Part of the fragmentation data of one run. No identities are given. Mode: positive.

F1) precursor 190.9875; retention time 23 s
<Mz>55.9349 59.0671 72.9372 88.9685 89.9399 91.8913 105.9349 107.9510 110.0087 113.9638 128.0193 128.9507 146.9615 148.9770 149.9527 149.9611 151.0291 166.9810 167.0243 167.9716 169.0397 179.0355</Mz>
<rel_int>12 5 9 9 15 6 20 6 16 9 41 100 17 9 8 15 48 7 7 11 21 7</rel_int>

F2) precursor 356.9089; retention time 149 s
<Mz>90.9765 103.0388 150.9381 152.9855 206.7738 220.9343 225.2158 288.9213</Mz>
<rel_int>100 10 6 6 6 70 6 26</rel_int>

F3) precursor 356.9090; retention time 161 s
<Mz>59.3797 59.8287 90.9765 108.4872 109.4496 113.4585 122.5770 219.5405 220.9344 288.9212</Mz>
<rel_int>4 3 100 4 5 4 4 4 53 20</rel_int>

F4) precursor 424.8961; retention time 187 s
<Mz>59.0501 60.9109 62.9553 68.8890 80.0545 90.9765 141.1367 179.0039 185.0757 191.9668 220.9343 269.7432 288.9211 343.9556</Mz>
<rel_int>4 5 6 5 5 100 5 7 6 5 68 6 26 6</rel_int>

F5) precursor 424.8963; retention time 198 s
<Mz>86.1207 90.9765 95.0744 114.0131 163.9765 171.2083 220.9344 247.2942 249.9729 288.9217 325.2191 347.3534 349.9810</Mz>
<rel_int>4 100 4 4 5 4 52 5 4 26 5 5 5</rel_int>

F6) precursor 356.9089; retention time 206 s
<Mz>79.9648 87.0986 90.9765 220.9342 286.8006 288.9215</Mz>
<rel_int>3 3 100 69 4 35</rel_int>

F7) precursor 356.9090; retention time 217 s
<Mz>62.0635 90.9765 93.0964 121.1087 150.9984 202.1332 220.9343 229.7661 254.9469 288.9213 322.0270 323.1367</Mz>
<rel_int>3 100 3 3 3 3 72 3 4 28 3 3</rel_int>

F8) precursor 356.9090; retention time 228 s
<Mz>90.9765 115.8549 151.9312 198.8721 220.9343 221.9377 231.2835 288.9218</Mz>
<rel_int>100 3 3 3 71 4 3 36</rel_int>

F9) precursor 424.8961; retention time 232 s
<Mz>89.0328 90.9765 220.9343 268.9791 288.9210 295.8662 307.9871 328.0547 403.8080</Mz>
<rel_int>4 100 70 5 30 4 4 4 4</rel_int>

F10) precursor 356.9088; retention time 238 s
<Mz>59.0369 90.9765 121.8479 144.0744 211.1517 215.1548 220.9343 222.9390 288.9215</Mz>
<rel_int>2 100 2 3 2 3 64 3 27</rel_int>

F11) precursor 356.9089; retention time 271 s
<Mz>52.0714 80.9479 90.9765 139.1342 220.9342 288.9214 331.0644 354.3946</Mz>
<rel_int>3 4 100 3 60 24 3 3</rel_int>

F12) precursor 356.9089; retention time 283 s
<Mz>50.9809 58.0553 58.0888 80.9478 90.9765 91.8917 159.1228 179.1388 204.8085 220.9342 257.1465 288.9210 297.7991 313.8232</Mz>
<rel_int>2 2 3 3 100 4 3 3 3 51 3 22 3 3</rel_int>

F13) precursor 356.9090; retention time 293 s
<Mz>90.9765 109.8596 149.0957 220.9343 288.9216</Mz>
<rel_int>100 3 7 63 28</rel_int>

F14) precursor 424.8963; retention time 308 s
<Mz>57.0143 66.9332 89.0594 90.9765 110.9299 121.9557 138.9073 159.9485 220.9343 222.1631 235.9461 288.9215 292.7798</Mz>
<rel_int>3 4 6 100 3 4 5 4 47 4 4 27 4</rel_int>

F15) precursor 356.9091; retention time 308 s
<Mz>71.0617 90.9766 115.9667 170.0877 185.0255 220.9343 221.9375 246.2571 271.2773 288.9221 312.0324 338.7496</Mz>
<rel_int>4 100 3 4 3 73 5 4 4 21 4 4</rel_int>

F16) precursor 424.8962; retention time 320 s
<Mz>52.0679 73.8783 80.9480 82.0538 90.9765 94.0157 129.9840 193.9181 220.9342 221.8887 249.8852 288.9214 313.3015 413.8792</Mz>
<rel_int>3 4 5 4 100 5 4 4 58 5 5 34 5 5</rel_int>

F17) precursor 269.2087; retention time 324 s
<Mz>60.9498 73.0397 80.9478 91.9006 101.0712 105.8743 205.9846 269.2082</Mz>
<rel_int>5 9 8 6 6 6 8 100</rel_int>

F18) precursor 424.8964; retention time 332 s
<Mz>61.9648 64.9777 90.9766 133.0860 160.9113 220.9343 253.2721 288.9215 344.7312 357.1464</Mz>
<rel_int>5 7 100 5 6 67 6 32 6 7</rel_int>

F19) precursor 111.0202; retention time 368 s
<Mz>58.0655 69.0449 70.0653 72.9372 77.9988 78.9990 79.9967 87.0040 88.0042 89.0019 90.9476 91.8899 97.0095 98.0072</Mz>
<rel_int>5 2 5 4 30 12 4 91 100 35 3 4 18 8</rel_int>

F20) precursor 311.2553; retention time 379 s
<Mz>90.9766 106.9504 107.9667 158.9641 175.0342 177.9666 184.8887 307.8205 311.2551</Mz>
<rel_int>10 3 8 3 2 2 6 2 100</rel_int>

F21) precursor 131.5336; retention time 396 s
<Mz>62.9295 72.0810 77.9990 78.9991 79.9967 86.0964 87.0040 88.0042 89.0019 97.0094 98.0071 100.0139 113.9638 115.9641 116.9721 117.9595 121.9664</Mz>
<rel_int>5 3 6 9 4 10 11 100 48 21 9 4 9 27 5 11 5</rel_int>

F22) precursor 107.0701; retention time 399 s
<Mz>55.9411 65.8831 86.0065 91.8908</Mz>
<rel_int>57 62 70 100</rel_int>

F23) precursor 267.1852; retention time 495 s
<Mz>69.0701 90.9766 158.9639 166.0651 183.0917 200.8629 211.1229 226.2525 226.9515 267.1854</Mz>
<rel_int>3 100 31 4 16 3 4 3 3 23</rel_int>

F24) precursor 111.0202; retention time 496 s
<Mz>58.0655 69.0450 70.0653 71.0606 78.9990 79.9967 87.0040 88.0042 89.0019 97.0095 98.0071</Mz>
<rel_int>4 4 6 2 12 4 2 100 44 19 6</rel_int>

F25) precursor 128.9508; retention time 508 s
<Mz>77.0011 77.9988 86.0063 87.0039 96.0091 111.9682 112.9667 113.9636</Mz>
<rel_int>5 67 7 100 2 6 3 81</rel_int>

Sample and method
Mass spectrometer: Q Exactive
Run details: run type: blank
Project: Mice GI lumen contents
Accession: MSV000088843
